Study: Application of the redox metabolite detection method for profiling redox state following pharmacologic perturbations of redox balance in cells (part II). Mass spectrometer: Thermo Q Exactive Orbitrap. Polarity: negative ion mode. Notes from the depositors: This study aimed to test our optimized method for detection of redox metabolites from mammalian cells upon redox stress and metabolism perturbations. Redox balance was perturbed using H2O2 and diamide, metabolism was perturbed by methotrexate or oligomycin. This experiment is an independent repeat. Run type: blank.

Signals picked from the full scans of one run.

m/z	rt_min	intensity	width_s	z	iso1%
96.977	11.74	4.4e4	9	-	-
90.971	11.78	3.4e5	48	-	-
162.960	11.78	1.4e5	427	-	-
91.022	11.82	5.2e5	22	-	-
96.977	11.93	4.2e4	18	-	-
94.981	12.00	1.2e6	20	-	-
91.022	12.04	4.9e5	11	-	-
143.108	12.07	5.8e5	15	-	-
224.907	12.07	8.8e4	32	-	-
176.933	12.07	6.4e4	37	-	-
242.904	12.07	5.7e4	31	-	-
96.960	12.11	2.4e5	26	-	-
158.935	12.11	1.3e5	26	-	-
152.918	12.11	5.4e4	20	-	-
136.940	12.11	5.3e4	31	-	-
192.910	12.11	4.8e4	28	-	-
118.942	12.15	2.1e5	35	-	-
264.899	12.15	4.7e4	39	-	-
282.897	12.22	4.6e4	21	-	-
73.030	12.29	4.1e5	18	-	-
94.981	12.33	1.2e6	26	-	-
154.948	12.33	5.5e4	33	-	-
128.997	12.47	2.3e5	72	-	-
128.035	12.55	2.9e5	50	-	-
91.022	12.62	5.0e5	24	1	3
154.947	12.62	6.3e4	15	-	-
169.087	12.62	3.8e4	77	-	-
73.030	12.66	4.1e5	15	-	-
94.981	12.80	1.2e6	11	-	-
115.076	12.80	3.2e5	24	-	-
143.108	12.88	6.4e5	24	-	-
256.890	12.88	5.5e4	90	-	-
247.912	12.88	4.9e4	14	-	-
96.978	12.91	4.7e4	131	-	-
154.948	12.99	5.7e4	72	-	-
94.981	13.02	1.1e6	33	-	-
121.030	13.02	9.9e5	59	-	-
240.871	13.10	1.0e5	13	-	-
238.870	13.13	8.4e4	12	-	-
237.871	13.13	7.5e4	12	-	-
